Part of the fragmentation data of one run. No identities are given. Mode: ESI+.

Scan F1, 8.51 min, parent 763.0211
[117.0973,100], [175.1380,75], [759.5035,59], [447.2957,51], [233.1803,50], [505.3345,43], [157.1084,37], [637.3806,35]
[389.2561,34], [695.4120,32], [157.1262,32], [108.0939,29], [186.1283,28], [753.4609,28], [405.2159,26], [115.0811,25]
[679.4528,24], [563.3762,24], [347.1727,23], [760.0105,23], [579.3397,22], [521.2922,22], [463.2529,21], [696.4222,20]
[99.0874,19], [103.0448,18], [249.1354,18], [621.4227,17]

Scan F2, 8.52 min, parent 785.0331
[781.5266,100], [781.0292,39], [782.0260,35], [175.1385,29], [117.0976,23], [233.1815,18], [782.5318,15], [157.1264,15]
[133.0913,12], [389.2549,12], [447.2951,11], [99.0878,10], [186.1286,10], [505.3314,9], [565.3249,9], [157.1116,9]
[115.0818,9], [739.4513,8], [331.2169,8], [103.0454,8], [158.0810,8], [623.3605,7], [147.0689,7], [783.4745,7]
[131.0757,6], [391.1963,6], [333.1540,6], [176.1407,5]

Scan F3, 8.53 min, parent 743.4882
[743.4875,100], [117.0961,6], [175.1377,4], [233.1789,3], [389.2532,3], [651.3923,3], [103.0451,3], [447.2964,3]
[593.3499,3], [709.4377,3], [419.2290,2], [186.1294,2], [535.3098,2], [505.3353,2], [99.0864,2], [157.1087,2]
[157.1283,2], [477.2698,2], [313.2054,2], [361.1833,1], [714.4876,1], [87.0507,1], [115.0793,1], [563.3745,1]
[331.2100,1], [621.4142,1], [81.0386,1], [371.2445,1]

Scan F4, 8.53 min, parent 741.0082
[117.0968,100], [175.1368,62], [737.4944,59], [389.2525,54], [313.2014,47], [186.1284,44], [709.4370,44], [233.1790,43]
[477.2715,35], [651.3936,33], [115.0816,32], [157.1273,32], [447.2935,30], [361.1826,29], [419.2260,29], [535.3121,28]
[255.1614,28], [103.0460,26], [157.1101,26], [505.3353,24], [108.0933,23], [563.3752,21], [737.9965,21], [205.1113,20]
[710.4459,19], [593.3563,19], [291.2206,19], [736.9980,17]

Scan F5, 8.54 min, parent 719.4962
[117.0979,100], [389.2531,55], [175.1375,52], [233.1805,51], [103.0450,47], [433.2433,43], [491.2856,40], [157.1269,39]
[549.3268,36], [115.0811,36], [607.3697,36], [186.1295,35], [447.2921,34], [665.4149,34], [313.2013,31], [99.0873,30]
[157.1108,30], [87.0507,26], [505.3349,22], [331.2155,22], [184.0795,21], [375.2006,19], [161.0855,19], [608.3720,19]
[371.2449,18], [133.0940,16], [255.1589,15], [429.2875,15]

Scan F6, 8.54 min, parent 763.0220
[759.5112,100], [117.0966,47], [760.0173,45], [175.1374,37], [759.0161,27], [760.5170,24], [186.1285,24], [233.1816,24]
[389.2541,21], [447.2951,18], [753.4598,16], [157.1095,14], [637.3760,14], [313.1994,14], [99.0877,13], [371.2497,13]
[505.3360,13], [157.1283,13], [115.0815,12], [405.2130,12], [563.3856,11], [103.0459,11], [87.0518,11], [525.3495,10]
[438.2941,9], [463.2531,8], [347.1705,8], [291.2209,8]

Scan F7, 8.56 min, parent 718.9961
[117.0967,100], [175.1381,100], [233.1785,57], [389.2539,48], [607.3637,47], [433.2385,42], [549.3246,40], [375.2004,38]
[491.2864,38], [103.0454,37], [447.2935,36], [665.4099,35], [157.1102,35], [255.1591,34], [87.0510,29], [157.1279,29]
[715.4887,28], [99.0882,27], [563.3784,27], [313.2004,25], [505.3321,24], [108.0935,24], [608.3765,23], [161.0858,22]
[331.2137,22], [186.1319,21], [115.0800,21], [692.4714,19]

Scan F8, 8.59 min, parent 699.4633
[699.4603,100], [175.1378,5], [117.0967,4], [447.2561,3], [389.2549,3], [697.4167,3], [233.1789,3], [621.3842,3]
[697.0872,3], [447.2990,3], [563.3422,3], [679.4261,2], [505.3033,2], [186.1283,2], [99.0884,2], [177.1190,2]
[697.7578,2], [505.3330,2], [389.2145,2], [670.4626,2], [115.0820,2], [144.0822,2], [157.1102,2], [371.2361,2]
[108.0919,2], [535.3331,2], [157.1292,2], [133.0912,2]

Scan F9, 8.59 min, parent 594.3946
[591.3842,100], [591.7197,81], [592.0558,64], [592.3939,23], [117.0965,22], [447.2950,22], [505.3329,15], [389.2564,14]
[331.2064,13], [313.1996,13], [133.0904,13], [407.1910,11], [534.3214,10], [592.7209,9], [371.2397,9], [175.1367,9]
[563.8405,8], [157.1114,8], [233.1752,7], [591.0455,7], [389.2177,7], [535.3338,7], [523.2682,7], [429.2838,6]
[553.3156,6], [103.0454,6], [563.3383,6], [581.3057,6]

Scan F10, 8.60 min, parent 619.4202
[117.0979,100], [447.2916,63], [175.1365,63], [133.0912,53], [505.3307,44], [389.2501,38], [313.2029,37], [597.3530,35]
[186.1290,32], [616.3901,31], [481.2584,31], [455.2750,29], [87.0509,28], [331.2106,28], [426.2532,27], [157.1295,25]
[233.1797,23], [561.3677,22], [397.2249,21], [437.2431,21], [371.2379,21], [484.2921,21], [563.3828,20], [103.0434,20]
[617.3751,19], [506.3346,19]

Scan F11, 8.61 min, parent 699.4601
[699.4597,100], [117.0969,7], [175.1388,4], [670.4565,4], [157.1277,3], [505.3019,3], [447.2908,3], [117.0601,3]
[447.2591,3], [389.2511,3], [233.1782,3], [563.3469,2], [157.1077,2], [697.7556,2], [621.3862,2], [679.4250,2]
[313.2023,2], [87.0512,2], [99.0869,2], [133.0928,2], [81.0383,2], [115.0807,1], [564.3528,1], [670.9603,1]
[255.1607,1], [331.2155,1], [175.1001,1], [448.2654,1]

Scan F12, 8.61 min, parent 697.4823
[117.0969,100], [175.1374,87], [670.4610,60], [233.1784,59], [563.3477,53], [157.1280,43], [447.2903,39], [670.9631,39]
[99.0865,35], [389.2196,34], [389.2499,34], [505.3005,34], [115.0808,34], [331.2137,34], [133.0908,32], [117.0610,31]
[186.1268,31], [679.4318,30], [621.3940,28], [313.2034,24], [671.4634,22], [448.2925,21], [680.4412,21], [639.7607,21]
[177.1171,19], [694.4422,18], [695.9748,18], [349.1910,15]

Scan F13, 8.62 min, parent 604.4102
[117.0969,100], [447.2972,86], [175.1394,63], [331.2132,44], [505.3360,40], [389.2509,37], [462.2856,35], [549.3543,35]
[563.3746,34], [601.3830,31], [437.2357,29], [99.0877,29], [390.2562,28], [133.0901,27], [506.3343,24], [115.0823,23]
[495.2769,23], [491.8066,22], [601.0548,22], [371.2365,21], [520.3270,21], [602.6945,19], [601.7120,19], [496.2883,19]
[89.0671,19], [255.1565,18], [602.4033,18], [429.2768,18]

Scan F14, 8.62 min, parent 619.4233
[117.0967,100], [175.1390,80], [447.2924,55], [505.3359,50], [389.2495,48], [133.0915,43], [99.0881,40], [616.0611,40]
[563.3802,39], [115.0814,37], [313.2009,37], [177.1159,34], [481.2649,32], [331.2105,31], [597.3464,29], [371.2458,29]
[542.3285,28], [503.3289,26], [617.4072,25], [221.1468,24], [615.7314,24], [157.1284,23], [539.3057,23], [600.8793,23]
[429.2808,23], [616.3864,23], [87.0513,22], [108.0931,22]

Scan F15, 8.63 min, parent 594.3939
[591.7214,100], [591.3864,87], [592.0559,50], [592.3890,20], [117.0973,10], [447.2948,8], [505.3252,7], [592.7218,7]
[175.1366,7], [591.0281,6], [313.2028,5], [255.1616,5], [331.2088,5], [563.3645,5], [389.2493,5], [553.3220,4]
[133.0940,4]

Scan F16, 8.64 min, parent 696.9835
[117.0969,100], [175.1378,78], [447.2605,51], [233.1799,49], [621.3845,48], [505.3042,47], [670.4606,44], [117.0600,43]
[447.2882,43], [157.1278,40], [670.9639,39], [693.4774,36], [99.0859,35], [389.2486,34], [679.4285,33], [115.0813,32]
[563.3442,30], [133.0918,28], [331.2115,27], [313.2030,27], [389.2168,27], [87.0509,25], [255.1580,22], [639.4301,19]
[175.1015,19], [371.2391,18], [81.0377,17], [186.1298,16]

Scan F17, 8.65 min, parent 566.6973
[566.6958,100], [389.2536,18], [117.0973,15], [447.2964,12], [563.3748,10], [505.3337,9], [377.1832,9], [99.0877,6]
[429.2871,6], [133.0928,5], [313.2009,5], [435.2232,5], [319.1412,5], [551.3279,5], [175.1373,5], [390.2649,5]
[403.2282,4], [493.2627,4], [564.3856,4], [157.1295,4], [465.2658,4], [233.1807,4], [503.3216,4], [445.2848,3]
[371.2371,3], [144.0827,3], [215.1497,3], [432.2667,3]

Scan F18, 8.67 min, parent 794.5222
[794.5217,100], [117.0972,7], [175.1371,5], [447.2960,4], [186.1294,4], [753.4619,4], [389.2546,4], [157.1092,4]
[695.4264,3], [791.5134,3], [637.3771,3], [791.8497,3], [99.0876,3], [405.2137,3], [505.3356,3], [157.1263,2]
[233.1774,2], [463.2557,2], [579.3375,2], [165.0865,2], [313.2039,2], [87.0521,2], [521.2905,2], [103.0454,2]
[115.0830,2], [792.1830,2], [792.5198,2], [347.1706,1]

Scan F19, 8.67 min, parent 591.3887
[591.3863,100], [447.2962,15], [389.2558,13], [505.3311,9], [117.0958,9], [331.2135,9], [313.2045,8], [371.2413,7]
[563.3800,7], [393.2095,7], [175.1394,7], [233.1771,7], [157.1074,7], [589.6913,6], [589.0312,6], [509.2918,6]
[157.1253,5], [469.2946,5], [567.3326,5], [115.0832,4], [390.2548,4], [255.1605,4], [177.1169,4], [556.8541,4]
[589.3864,4], [440.2677,4], [133.0938,4], [440.7770,4]

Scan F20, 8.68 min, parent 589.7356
[389.2532,100], [447.2929,88], [175.1359,82], [567.3425,74], [133.0911,67], [331.2144,66], [117.0972,65], [393.2117,65]
[313.2024,48], [505.3324,48], [115.0808,44], [587.5430,43], [451.2529,42], [448.2970,40], [586.3781,39], [587.0434,38]
[89.0667,37], [498.3264,36], [469.2917,35], [411.2325,34], [527.3300,34], [586.7159,33], [87.0499,29], [587.3613,29]
[371.2479,28], [563.3792,28], [380.2473,28], [390.2619,25]

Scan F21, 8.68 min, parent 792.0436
[117.0977,100], [175.1383,72], [447.2962,40], [186.1294,40], [389.2512,38], [405.2084,37], [233.1790,36], [695.4199,36]
[637.3779,34], [788.5313,33], [579.3359,32], [103.0440,28], [753.4632,27], [115.0807,27], [463.2510,27], [99.0869,26]
[157.1084,25], [157.1262,24], [754.4654,21], [521.2916,21], [347.1695,19], [505.3366,18], [789.0373,17], [87.0512,17]
[788.0264,17], [291.2205,16], [506.3463,15], [563.3774,14]

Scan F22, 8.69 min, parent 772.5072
[772.5079,100], [117.0967,7], [175.1375,6], [447.2948,3], [389.2513,3], [767.4757,3], [651.3920,3], [593.3514,3]
[505.3355,3], [419.2263,3], [563.3793,3], [186.1287,3], [709.4373,3], [99.0873,2], [157.1277,2], [233.1799,2]
[477.2697,2], [157.1085,2], [172.0959,2], [535.3111,2], [115.0820,2], [103.0457,2], [147.0703,2], [313.2004,2]
[331.2125,2], [87.0524,2], [361.1923,2], [621.4189,2]

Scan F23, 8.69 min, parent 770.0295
[117.0976,100], [175.1381,87], [447.2956,72], [233.1798,70], [767.4775,68], [389.2523,53], [186.1281,43], [766.5122,43]
[157.1079,43], [709.4346,41], [99.0865,41], [157.1292,40], [651.3971,38], [103.0446,35], [477.2664,35], [593.3587,32]
[108.0936,30], [419.2272,30], [313.2022,30], [768.4766,29], [535.3093,28], [87.0514,28], [361.1879,26], [621.4263,25]
[205.1102,23], [81.0385,23], [505.3410,23], [652.3970,22]

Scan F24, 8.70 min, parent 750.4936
[750.4963,100], [747.8213,8], [117.0974,8], [747.4878,7], [748.1589,7], [175.1384,5], [389.2519,5], [447.2915,4]
[186.1277,3], [157.1097,3], [505.3332,3], [233.1792,3], [607.3651,3], [157.1263,3], [665.4083,2], [563.3770,2]
[115.0810,2], [748.4914,2], [549.3262,2], [433.2419,2], [103.0438,2], [723.4473,2], [99.0863,2], [491.2892,2]
[679.4581,2], [87.0513,2], [748.8251,2], [161.0836,2]

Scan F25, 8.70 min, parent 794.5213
[794.5213,100], [175.1377,8], [117.0967,6], [186.1301,4], [233.1802,4], [389.2552,4], [447.2932,3], [505.3319,3]
[157.1262,3], [753.4667,3], [695.4222,3], [115.0806,3], [637.3771,3], [103.0460,3], [99.0864,3], [463.2502,2]
[791.8385,2], [579.3350,2], [563.3776,2], [157.1115,2], [521.2949,2], [331.2139,2], [405.2149,2], [215.1510,2]
[754.4699,2], [291.2184,2], [371.2397,2], [347.1743,2]

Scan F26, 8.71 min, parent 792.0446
[788.5320,100], [117.0973,92], [175.1387,61], [788.0298,52], [789.0311,42], [389.2580,38], [186.1281,32], [753.4641,30]
[233.1757,30], [695.4252,30], [157.1272,28], [447.2915,27], [505.3380,26], [103.0459,26], [579.3420,25], [99.0864,25]
[637.3749,25], [157.1078,20], [115.0808,19], [215.1495,19], [390.2620,19], [313.2014,18], [563.3770,18], [789.5481,18]
[445.2814,17], [521.3032,17], [790.4948,17], [463.2586,16]

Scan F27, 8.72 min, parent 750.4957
[750.4956,100], [747.8205,8], [747.4845,7], [117.0972,6], [175.1386,6], [748.1562,5], [447.2930,5], [389.2545,4]
[748.4919,3], [491.2830,3], [233.1780,3], [186.1275,3], [505.3359,3], [103.0462,3], [723.4531,3], [665.4138,3]
[549.3264,2], [607.3701,2], [157.1125,2], [433.2416,2], [99.0878,2], [331.2114,2], [157.1250,2], [621.4175,2]
[375.2025,2], [115.0812,2], [87.0502,2], [313.2000,2]

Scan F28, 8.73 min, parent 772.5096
[772.5092,100], [117.0975,10], [175.1381,6], [233.1794,5], [447.2947,4], [419.2277,4], [157.1081,4], [186.1292,3]
[157.1286,3], [389.2561,3], [767.4763,3], [535.3073,3], [709.4376,3], [477.2695,3], [215.1516,3], [563.3782,3]
[505.3369,3], [651.3952,3], [103.0458,3], [115.0810,2], [361.1825,2], [99.0867,2], [147.0690,2], [87.0510,2]
[313.2026,2], [652.3942,2], [331.2096,2], [159.1438,2]

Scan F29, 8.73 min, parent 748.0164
[117.0976,100], [175.1386,93], [233.1764,49], [607.3636,45], [723.4420,44], [389.2542,41], [447.3008,40], [186.1290,39]
[99.0874,39], [433.2458,36], [157.1281,35], [115.0822,35], [87.0514,34], [505.3354,33], [491.2845,32], [375.2016,32]
[549.3279,31], [161.0862,30], [744.8455,30], [665.4105,28], [157.1112,28], [133.0921,27], [103.0450,25], [744.5057,22]
[108.0917,21], [608.3774,21], [81.0379,20], [563.3737,20]

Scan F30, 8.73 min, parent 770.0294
[766.5197,100], [117.0974,84], [175.1383,62], [505.3376,54], [233.1772,54], [767.4734,51], [447.2932,50], [157.1108,48]
[767.0193,46], [709.4312,39], [389.2548,34], [186.1295,33], [99.0866,33], [115.0803,31], [313.2017,30], [563.3715,29]
[419.2284,28], [535.3112,25], [477.2722,24], [651.3992,23], [593.3475,20], [108.0929,20], [172.0951,18], [652.4083,18]
[103.0455,18], [768.4781,18], [215.1489,18], [766.0047,18]

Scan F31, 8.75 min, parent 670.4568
[670.4570,100], [117.0962,6], [505.3356,5], [447.2951,5], [389.2528,5], [175.1368,4], [563.3755,3], [621.4189,3]
[331.2105,2], [186.1273,2], [233.1793,2], [313.2027,2], [668.7577,2], [115.0831,1], [564.3789,1], [157.1077,1]
[448.2980,1], [157.1284,1], [668.0652,1], [99.0875,1], [371.2432,1], [255.1591,1], [87.0515,1], [622.4242,1]
[133.0914,1], [487.3266,1], [545.3661,1], [429.2818,1]

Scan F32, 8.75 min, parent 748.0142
[117.0968,100], [175.1373,73], [447.2928,50], [744.5010,49], [233.1767,49], [389.2494,48], [665.4026,42], [157.1264,40]
[745.1800,38], [491.2870,37], [744.8456,33], [549.3260,33], [99.0872,33], [433.2463,32], [723.4485,32], [103.0455,31]
[87.0515,30], [157.1073,28], [505.3401,26], [375.2008,25], [563.3770,25], [607.3672,25], [745.0092,23], [745.5059,23]
[313.2020,21], [186.1249,20], [721.4958,20], [115.0807,18]

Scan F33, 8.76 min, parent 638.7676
[117.0966,100], [447.2977,69], [389.2549,69], [563.3806,56], [175.1366,51], [505.3325,45], [635.4066,40], [233.1796,37]
[89.0669,35], [371.2426,33], [621.4189,32], [313.2037,32], [255.1576,31], [331.2109,30], [133.0918,29], [539.3051,28]
[636.4035,28], [157.1239,27], [115.0801,25], [87.0517,25], [99.0858,23], [380.2477,22], [597.3418,22], [481.2698,22]
[503.3168,22], [455.2718,21], [635.7397,21], [636.1581,21]

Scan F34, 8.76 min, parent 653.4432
[175.1375,100], [117.0965,76], [447.2941,42], [563.3773,42], [389.2486,41], [641.3722,39], [505.3352,36], [650.0839,36]
[133.0909,35], [115.0817,34], [331.2138,30], [157.1269,25], [99.0869,24], [621.4208,22], [186.1281,21], [583.3278,21]
[650.7476,20], [233.1809,20], [313.1999,19], [651.7372,18], [650.4067,18], [651.3968,18], [419.2456,18], [177.1179,18]
[87.0510,17], [535.3218,17], [89.0670,16], [595.3980,16]

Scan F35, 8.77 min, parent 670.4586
[670.4587,100], [117.0972,7], [447.2961,7], [505.3392,6], [389.2541,6], [563.3770,4], [175.1385,3], [621.4218,3]
[313.2011,2], [233.1780,2], [331.2128,2], [157.1095,2], [448.3005,2], [371.2424,2], [668.7479,2], [564.3826,1]
[157.1282,1], [506.3430,1], [99.0879,1], [186.1294,1], [503.3240,1], [429.2849,1], [445.2845,1], [255.1645,1]
[215.1498,1], [619.4060,1], [390.2565,1], [87.0506,1]

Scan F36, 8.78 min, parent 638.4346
[117.0966,100], [447.2983,94], [175.1393,80], [389.2531,72], [563.3796,61], [505.3328,58], [177.1194,41], [89.0655,39]
[115.0806,39], [313.1981,37], [331.2119,36], [597.3483,36], [87.0513,36], [636.4018,36], [635.4029,35], [233.1776,34]
[635.0737,32], [513.3209,31], [157.1263,31], [539.3019,30], [99.0865,29], [157.1095,29], [481.2704,29], [166.0957,27]
[371.2453,27], [455.2725,25], [635.9156,25], [542.3378,25]

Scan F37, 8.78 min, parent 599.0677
[596.3942,100], [596.0563,78], [596.7280,46], [389.2534,21], [117.0973,21], [597.0627,17], [447.2947,15], [505.3410,14]
[175.1369,14], [313.2019,11], [371.2448,9], [331.2146,8], [454.2661,8], [103.0434,8], [421.2054,8], [115.0825,7]
[363.1653,7], [512.8055,7], [595.3344,6], [563.3760,6], [461.2774,6], [597.3779,6], [479.2474,6], [133.0933,6]
[425.2520,6], [186.1297,5], [537.2939,5], [570.3445,5]

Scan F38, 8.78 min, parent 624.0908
[622.0295,100], [117.0971,88], [621.4179,75], [621.0689,73], [505.3348,73], [447.2939,72], [175.1377,70], [389.2552,67]
[313.2020,52], [437.2410,44], [491.3028,43], [99.0873,37], [611.3596,37], [157.1281,35], [133.0917,34], [553.3197,34]
[177.1194,31], [433.2573,30], [331.2117,29], [89.0680,28], [371.2383,27], [506.3395,26], [620.7316,26], [87.0515,26]
[233.1774,25], [563.3809,23], [462.2856,23], [448.2958,23]

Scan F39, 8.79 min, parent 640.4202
[640.4212,100], [505.3410,15], [117.0970,13], [389.2520,12], [447.2935,12], [638.3951,9], [563.3790,9], [175.1385,8]
[638.7186,8], [637.4228,8], [313.2007,7], [115.0808,7], [481.2611,7], [455.2752,6], [157.1281,6], [331.2125,5]
[99.0869,5], [371.2437,5], [89.0675,5], [621.4246,4], [397.2337,4], [539.3031,4], [513.3162,4], [133.0916,4]
[637.9375,4], [585.3962,4], [638.1846,4], [233.1788,4]

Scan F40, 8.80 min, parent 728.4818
[728.4816,100], [117.0968,7], [447.2959,4], [175.1371,4], [447.2594,4], [389.2513,3], [99.0875,3], [563.3406,3]
[621.3826,3], [505.3375,3], [117.0603,3], [699.4759,2], [389.2137,2], [233.1766,2], [679.4310,2], [157.1278,2]
[505.2973,2], [313.2054,2], [186.1276,2], [506.3424,2], [115.0817,2], [87.0507,2], [371.2443,2], [157.1071,1]
[81.0375,1], [306.2820,1], [699.9810,1], [215.1474,1]

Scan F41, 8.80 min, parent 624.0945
[117.0972,100], [447.2953,100], [622.0297,97], [389.2520,91], [621.4135,69], [133.0905,63], [505.3384,51], [563.3785,50]
[611.3585,49], [437.2353,45], [175.1378,44], [433.2591,39], [462.2821,39], [331.2119,39], [313.2011,38], [99.0872,38]
[620.7310,35], [115.0815,35], [495.2761,32], [233.1799,30], [390.2594,29], [491.3151,28], [622.4193,27], [549.3516,27]
[371.2400,27], [553.3210,27], [157.1299,25], [621.0668,25]

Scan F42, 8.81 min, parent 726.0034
[117.0965,100], [175.1386,86], [389.2548,56], [699.4793,38], [157.1262,36], [679.4225,35], [505.3289,34], [563.3566,33]
[447.2540,32], [505.3098,31], [447.2964,30], [186.1279,30], [722.7897,30], [108.0917,30], [115.0818,30], [117.0611,29]
[389.2180,28], [99.0865,28], [233.1767,27], [157.1070,26], [621.3838,24], [699.9821,24], [723.4614,24], [723.1353,24]
[175.1025,23], [722.4880,22], [448.2631,20], [313.2002,17]

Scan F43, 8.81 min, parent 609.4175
[117.0975,100], [505.3329,70], [389.2513,69], [447.2939,68], [175.1385,64], [331.2146,52], [563.3722,47], [133.0921,46]
[313.2013,37], [371.2449,36], [89.0664,36], [157.1115,35], [606.3906,33], [429.2820,28], [469.2916,28], [393.2117,28]
[606.0598,27], [144.0838,25], [87.0509,25], [498.3145,24], [233.1781,24], [567.3253,24], [115.0818,23], [382.2292,23]
[440.2739,22], [509.2951,20], [390.2551,20]

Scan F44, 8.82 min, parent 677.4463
[674.4435,100], [677.4466,92], [674.7761,75], [674.1069,74], [675.1123,35], [117.0973,30], [641.4333,22], [157.1281,16]
[674.7118,13], [675.4587,12], [641.9379,12], [175.1359,12], [99.0863,9], [133.0920,9], [131.0753,9], [447.3038,8]
[233.1821,8], [389.2570,7], [177.1163,7], [619.4110,7], [674.2062,6], [108.0912,6], [579.3745,6], [115.0816,6]
[144.0838,6], [461.2827,6], [103.0455,5], [675.7887,5]

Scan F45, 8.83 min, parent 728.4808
[728.4823,100], [117.0969,8], [175.1380,4], [447.2921,4], [621.3820,3], [389.2501,3], [117.0611,3], [447.2639,3]
[505.3056,3], [389.2203,3], [563.3510,3], [699.4778,3], [157.1282,3], [679.4252,3], [99.0873,3], [331.2107,2]
[186.1288,2], [313.2025,2], [371.2423,2], [621.4191,2], [115.0802,2], [133.0915,2], [157.1105,2], [175.1021,2]
[87.0497,2], [564.3554,2], [215.1470,2], [233.1795,1]

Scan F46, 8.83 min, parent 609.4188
[117.0976,100], [389.2528,88], [505.3376,80], [563.3753,71], [447.2982,62], [393.2129,54], [175.1354,46], [451.2547,38]
[313.1995,35], [157.1279,35], [115.0811,34], [331.2136,32], [606.3892,32], [567.3348,30], [89.0671,30], [87.0500,29]
[371.2417,28], [498.3134,27], [133.0909,27], [233.1780,25], [81.0388,25], [440.2685,24], [509.2971,24], [556.3528,23]
[568.3436,22], [606.0618,21], [429.2858,21], [411.2513,21]

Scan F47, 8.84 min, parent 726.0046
[117.0980,100], [722.4881,76], [175.1377,74], [389.2537,52], [233.1805,44], [117.0625,43], [505.3033,40], [722.9874,37]
[621.3876,37], [563.3395,36], [157.1089,36], [447.2927,36], [389.2176,35], [505.3380,33], [699.9800,32], [99.0867,31]
[699.4813,31], [723.7870,30], [157.1251,29], [115.0818,28], [447.2621,27], [679.4185,26], [186.1276,25], [703.7954,22]
[313.2043,20], [255.1655,19], [87.0507,19], [506.3314,18]

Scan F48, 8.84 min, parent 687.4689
[117.0973,100], [175.1382,93], [133.0924,74], [685.4572,61], [115.0818,59], [629.4200,48], [684.4368,47], [89.0654,39]
[177.1175,39], [685.2098,38], [684.9560,38], [629.7531,35], [233.1785,34], [447.2973,31], [505.3353,30], [87.0511,29]
[99.0874,27], [157.1287,26], [377.2121,26], [407.2278,25], [611.3600,25], [389.2597,24], [667.4269,24], [349.1842,24]
[563.3734,23], [565.3569,23], [449.2753,23], [621.4212,23]

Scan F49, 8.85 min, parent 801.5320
[801.5292,100], [117.0971,8], [175.1390,6], [157.1276,4], [447.2972,4], [389.2564,4], [99.0872,4], [709.4385,4]
[505.3410,3], [186.1294,3], [233.1797,3], [157.1107,3], [767.4821,3], [103.0452,3], [87.0516,3], [593.3503,3]
[535.3071,2], [651.3951,2], [419.2278,2], [621.4215,2], [477.2664,2], [81.0390,2], [331.2129,2], [563.3793,2]
[313.1997,2], [205.1110,2], [768.4789,1], [361.1823,1]

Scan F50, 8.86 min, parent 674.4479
[670.9601,100], [674.4423,81], [671.4605,72], [671.9626,24], [672.4100,12], [670.4474,10], [117.0972,10], [175.1382,10]
[133.0930,9], [672.7330,6], [87.0509,6], [177.1180,6], [89.0673,6], [157.1275,6], [144.0833,6], [579.3766,6]
[99.0866,5], [671.7565,5], [331.2115,5], [447.2891,5], [419.2654,5], [477.3052,4], [521.3379,4], [389.2553,4]
[672.0945,4], [233.1765,4], [563.3782,4]

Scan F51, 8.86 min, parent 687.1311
[117.0969,100], [175.1376,74], [685.4602,65], [629.7571,59], [99.0870,44], [685.2185,35], [684.4482,35], [447.2938,35]
[133.0915,34], [233.1803,34], [157.1285,32], [563.3718,31], [389.2542,30], [630.0930,30], [505.3338,26], [177.1176,25]
[629.4207,25], [684.1093,25], [683.4263,24], [89.0680,23], [115.0825,21], [684.9556,21], [87.0503,20], [144.0822,19]
[683.7813,18], [291.2205,18], [679.7499,17], [221.1413,17]

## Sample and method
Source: Mus musculus
Instrument: impact
Treatment: Trypanosoma cruzi infection (CL+Luc)
Time: day 17 post-infection
Extract: 50% methanol
Infection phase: post
Latitude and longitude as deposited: 32.84 N, 117.26 W
Material: feces
Health: Chagas disease (infected)
Method: LC-MS C18 positive ESI, maXis Impact
